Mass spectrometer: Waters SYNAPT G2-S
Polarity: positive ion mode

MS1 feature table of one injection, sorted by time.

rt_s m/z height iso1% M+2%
609 237.145 3.2e2 - -
609 358.172 2.2e2 - -
609 225.909 1.9e2 - -
609 101.957 1.6e2 - -
609 107.078 1.8e2 - -
610 271.261 3.2e2 - -
610 366.214 2.7e2 - -
610 179.101 2.1e2 - -
610 149.090 1.3e2 - -
610 163.033 1.1e2 - -
610 214.914 2.3e2 - -
610 111.961 2.1e2 - -
610 230.888 1.4e2 - -
611 133.057 3.4e2 - -
611 291.157 3.4e2 - -
611 99.961 3.3e2 - -
611 149.054 1.8e2 - -
611 155.066 1.5e2 - -
611 217.155 1.1e2 - -
611 311.145 3.7e2 - -
611 453.241 3.2e2 - -
611 243.881 2.6e2 - -
611 440.218 2.2e2 - -
611 193.154 1.9e2 - -
611 195.135 1.9e2 - -
611 313.163 1.7e2 - -
611 197.912 1.6e2 - -
611 192.943 1.6e2 - -
611 81.063 1.5e2 - -
611 153.085 1.2e2 - -
612 257.135 3.0e2 - -
612 135.074 2.7e2 - -
612 151.106 1.4e2 - -
612 437.268 4.1e2 - -
612 397.275 3.8e2 - -
612 219.051 2.7e2 - -
612 179.138 2.6e2 - -
612 307.129 2.1e2 - -
612 174.084 1.7e2 - -
612 187.108 1.4e2 - -
612 281.173 1.4e2 - -
613 267.192 3.1e2 - -
613 235.165 2.8e2 - -
613 191.935 2.2e2 - -
613 138.966 2.1e2 - -
613 240.229 2.0e2 - -
613 258.884 1.7e2 - -
613 263.159 2.3e2 - -
613 172.166 2.2e2 - -
613 93.967 1.7e2 - -
613 219.170 1.0e2 - -
614 223.166 3.6e2 - -
614 182.185 2.8e2 - -
614 192.137 1.8e2 - -
614 323.185 1.5e2 - -
614 253.177 1.4e2 - -
614 453.249 1.1e2 - -
615 396.176 3.1e2 - -
615 203.102 2.3e2 - -
615 262.111 2.2e2 - -
615 158.091 2.2e2 - -
615 317.051 2.2e2 - -
615 383.214 2.0e2 - -
615 147.112 1.9e2 - -
615 179.058 1.8e2 - -
615 221.147 3.3e2 - -
615 214.911 2.4e2 - -
615 227.085 2.3e2 - -
615 216.125 1.9e2 - -
615 414.141 1.4e2 - -
615 125.075 1.4e2 - -
615 91.047 1.2e2 - -
615 221.112 1.2e2 - -
616 109.094 4.0e2 - -
616 284.293 2.2e2 - -
616 351.255 3.4e2 - -
616 293.209 2.4e2 - -
616 175.143 2.0e2 - -
616 243.135 1.8e2 - -
616 253.142 1.8e2 - -
616 182.131 1.5e2 - -
617 367.098 2.4e2 - -
617 287.159 2.2e2 - -
617 429.245 2.2e2 - -
617 199.144 1.6e2 - -
617 267.196 1.3e2 - -
617 375.108 1.3e2 - -
617 109.963 1.2e2 - -
618 281.100 4.1e2 - -
618 351.119 2.5e2 - -
618 352.255 2.4e2 - -
618 191.101 2.2e2 - -
618 142.960 2.2e2 - -
618 312.324 2.0e2 - -
618 371.192 1.7e2 - -
621 161.090 3.7e2 - -
621 99.962 3.4e2 - -
621 297.166 2.9e2 - -
621 243.079 2.8e2 - -
621 114.084 2.0e2 - -
621 156.884 1.8e2 - -
621 199.092 1.6e2 - -
621 163.106 1.5e2 - -
621 128.055 9.3e1 - -
622 447.132 3.0e2 - -
622 219.133 2.7e2 - -
622 181.080 2.3e2 - -
622 235.131 1.5e2 - -
622 283.151 1.5e2 - -
622 115.973 1.3e2 - -
622 263.235 2.1e2 - -
622 242.884 2.0e2 - -
622 112.960 1.9e2 - -
622 146.974 1.8e2 - -
622 230.888 1.6e2 - -
622 89.932 1.5e2 - -
622 231.134 1.4e2 - -
623 317.136 3.6e2 - -
623 373.189 3.3e2 - -
623 429.249 2.8e2 - -
623 419.182 2.7e2 - -
623 209.055 2.5e2 - -
623 105.027 2.2e2 - -
623 423.241 2.1e2 - -
623 114.959 1.8e2 - -
623 309.184 1.6e2 - -
623 785.316 3.9e2 - -
623 365.205 3.1e2 - -
623 313.320 2.1e2 - -
623 207.170 1.6e2 - -
623 249.143 1.6e2 - -
623 149.053 1.5e2 - -
623 210.151 1.0e2 - -
624 231.170 4.0e2 - -
624 419.176 3.8e2 - -
624 729.338 3.2e2 - -
624 94.958 2.0e2 - -
624 162.123 1.4e2 - -
624 189.121 1.3e2 - -
624 414.221 2.7e2 - -
624 293.107 1.6e2 - -
624 167.138 1.4e2 - -
626 254.992 3.9e2 - -
626 764.378 3.1e2 - -
626 177.122 2.8e2 - -
626 237.182 2.7e2 - -
626 619.217 2.4e2 - -
626 230.139 2.1e2 - -
626 251.198 1.7e2 - -
626 189.085 1.4e2 - -
627 366.965 4.0e2 - -
627 635.196 3.9e2 - -
627 616.481 3.2e2 - -
627 367.212 2.9e2 - -
627 364.964 2.7e2 - -
627 558.400 2.7e2 - -
627 403.203 2.5e2 - -
627 197.124 2.2e2 - -
627 91.047 1.6e2 - -
627 140.956 1.5e2 - -
628 289.176 3.6e2 - -
628 277.177 2.8e2 - -
628 305.173 2.6e2 - -
628 284.236 2.5e2 - -
628 313.202 2.1e2 - -
628 251.160 2.0e2 - -
628 635.188 1.9e2 - -
628 197.054 1.7e2 - -
628 218.151 3.9e2 - -
628 171.113 3.1e2 - -
628 303.156 2.6e2 - -
628 295.190 2.4e2 - -
628 236.166 2.2e2 - -
628 217.118 2.0e2 - -
628 441.304 1.5e2 - -
628 139.070 1.3e2 - -
629 620.224 2.4e2 - -
629 193.154 2.2e2 - -
629 478.177 2.0e2 - -
629 233.150 1.8e2 - -
629 307.190 1.6e2 - -
629 111.961 1.5e2 - -
629 321.240 1.4e2 - -
629 137.090 1.4e2 - -
629 149.127 3.3e2 - -
629 263.160 2.3e2 - -
629 253.123 2.3e2 - -
629 351.160 1.9e2 - -
629 145.094 1.6e2 - -
629 124.949 1.4e2 - -
630 305.211 2.7e2 - -
630 335.185 2.5e2 - -
630 177.159 2.4e2 - -
630 212.197 2.3e2 - -
630 191.936 2.0e2 - -
630 257.132 2.0e2 - -
630 231.136 1.6e2 - -
630 185.148 1.4e2 - -
630 216.124 1.3e2 - -
630 261.129 1.3e2 - -
630 413.186 1.2e2 - -
631 191.101 3.5e2 - -
631 196.056 1.6e2 - -
631 93.063 1.3e2 - -
631 289.213 1.0e2 - -
631 345.206 3.2e2 - -
631 101.957 1.6e2 - -
632 236.163 3.6e2 - -
632 537.221 3.1e2 - -
632 250.173 3.1e2 - -
632 553.198 3.0e2 - -
632 125.979 2.7e2 - -
632 101.952 1.8e2 - -
634 579.379 3.8e2 - -
634 365.206 3.6e2 - -
634 284.294 2.6e2 - -
634 623.406 2.3e2 - -
634 279.230 2.2e2 - -
634 112.960 1.9e2 - -
634 94.958 1.6e2 - -
635 338.343 2.8e2 - -
635 112.081 1.9e2 - -
635 627.237 1.7e2 - -
635 349.106 4.3e2 - -
635 316.321 4.0e2 - -
635 174.143 3.2e2 - -
635 316.286 3.0e2 - -
635 251.158 3.0e2 - -
635 153.109 2.5e2 - -
635 105.062 2.4e2 - -
635 357.241 2.2e2 - -
635 859.404 2.1e2 - -
635 163.142 1.7e2 - -
635 205.154 1.5e2 - -
635 187.122 1.3e2 - -
635 225.909 1.3e2 - -
636 327.196 3.1e2 - -
636 279.194 2.4e2 - -
636 181.116 2.2e2 - -
636 355.209 2.2e2 - -
636 271.188 2.2e2 - -
636 301.177 2.1e2 - -
636 526.832 1.9e2 - -
636 161.125 1.5e2 - -
637 379.224 4.1e2 - -
637 502.253 3.2e2 - -
637 327.226 2.9e2 - -
637 311.185 2.6e2 - -
637 167.137 2.4e2 - -
637 140.988 2.3e2 - -
637 523.246 1.9e2 - -
637 491.317 2.6e2 - -
637 207.132 2.5e2 - -
637 265.177 2.2e2 - -
637 219.170 2.0e2 - -
637 411.142 1.9e2 - -
637 163.070 1.8e2 - -
637 163.106 1.7e2 - -
637 214.915 1.4e2 - -
637 110.065 1.4e2 - -
637 165.121 1.3e2 - -
637 151.106 1.2e2 - -
638 218.153 3.6e2 - -
638 307.248 3.1e2 - -
638 513.331 3.0e2 83 -
638 245.074 2.4e2 - -
638 109.962 2.1e2 - -
638 207.171 1.9e2 - -
638 315.177 1.6e2 - -
638 91.046 1.5e2 - -
638 245.113 1.2e2 - -
638 133.095 2.9e2 - -
638 81.063 2.7e2 - -
638 170.091 2.4e2 - -
638 133.079 1.2e2 - -
638 138.981 1.2e2 - -
639 189.159 3.1e2 - -
639 233.073 2.5e2 - -
639 111.962 2.5e2 - -
639 275.124 2.5e2 - -
639 315.122 2.4e2 - -
639 138.964 1.9e2 - -
639 398.171 1.8e2 - -
639 233.149 1.7e2 - -
639 253.177 1.5e2 - -
639 343.189 1.1e2 - -
640 173.074 4.2e2 - -
640 323.183 2.9e2 - -
640 270.103 2.8e2 - -
640 159.111 2.2e2 - -
640 251.163 2.1e2 - -
640 381.191 2.0e2 - -
641 267.154 4.1e2 - -
641 197.911 1.4e2 - -
642 236.165 2.8e2 - -
642 253.142 1.6e2 - -
642 451.162 1.4e2 - -
642 207.095 1.3e2 - -
642 165.066 1.1e2 - -
642 313.235 1.0e2 - -
642 199.175 2.6e2 - -
642 210.189 2.6e2 - -
642 257.136 1.8e2 - -
642 174.987 1.8e2 - -
642 289.179 1.7e2 - -
642 345.187 1.4e2 - -
643 242.280 3.5e2 - -
643 153.121 3.3e2 - -
643 371.189 3.2e2 - -
643 214.912 3.1e2 - -
643 121.095 2.7e2 - -
643 145.094 2.4e2 - -
643 295.189 2.3e2 - -
643 275.159 2.1e2 - -
643 197.125 2.0e2 - -
644 460.202 3.1e2 - -
644 143.974 2.4e2 - -
644 154.984 1.6e2 - -
644 97.984 1.5e2 - -
645 109.094 3.1e2 - -
645 105.026 2.7e2 - -
645 267.157 2.7e2 - -
645 414.146 2.2e2 - -
645 125.089 1.6e2 - -
645 275.162 1.6e2 - -
645 181.153 1.3e2 - -
645 222.125 1.0e2 - -
647 111.084 4.2e2 - -
647 171.144 3.4e2 - -
647 175.106 2.7e2 - -
647 127.972 2.6e2 - -
647 183.076 1.8e2 - -
647 358.173 1.7e2 - -
647 329.211 1.6e2 - -
647 207.168 2.5e2 - -
647 167.138 2.4e2 - -
647 277.214 2.2e2 - -
647 423.209 2.1e2 - -
647 150.096 2.1e2 - -
647 177.158 2.0e2 - -
647 267.193 1.4e2 - -
648 182.186 3.4e2 - -
648 311.185 2.8e2 - -
648 195.117 2.6e2 - -
648 251.161 2.2e2 - -
648 158.090 1.9e2 - -
648 167.098 9.4e1 - -
649 194.112 4.2e2 - -
649 415.127 3.3e2 - -
649 179.102 3.0e2 - -
649 309.205 2.6e2 - -
649 175.143 2.4e2 - -
649 125.964 1.4e2 - -
650 395.170 2.9e2 - -
650 146.974 2.5e2 - -
650 258.077 2.0e2 - -
650 191.100 1.8e2 - -
650 241.082 1.8e2 - -
650 231.132 1.7e2 - -
650 253.120 1.5e2 - -
650 381.183 1.5e2 - -
651 219.170 4.2e2 - -
651 88.994 2.7e2 - -
651 270.098 2.2e2 - -
651 269.176 2.2e2 - -
651 284.291 2.0e2 - -
651 199.144 1.9e2 - -
651 163.069 1.8e2 - -
651 140.982 1.5e2 - -
651 222.142 1.4e2 - -
651 209.150 4.2e2 - -
651 411.147 2.8e2 - -
651 355.211 2.7e2 - -
651 303.193 1.9e2 - -
651 242.881 1.5e2 - -
651 263.160 1.4e2 - -
651 230.243 1.3e2 - -
653 233.074 3.1e2 - -
653 321.242 2.9e2 - -
653 157.078 2.6e2 - -
653 91.497 2.4e2 - -
653 131.078 1.9e2 - -
653 197.149 1.7e2 - -
653 523.184 1.7e2 - -
653 283.076 1.1e2 - -
653 297.240 2.3e2 - -
653 94.958 2.2e2 - -
653 161.126 1.6e2 - -
653 325.237 1.4e2 - -
655 288.251 4.1e2 - -
655 358.177 2.9e2 - -
655 281.101 2.6e2 - -
655 277.176 2.3e2 - -
655 189.157 2.3e2 - -
655 101.957 1.9e2 - -
655 232.887 1.7e2 - -
656 253.212 4.2e2 - -
656 250.176 3.9e2 - -
656 149.126 3.4e2 - -
656 163.033 3.3e2 - -
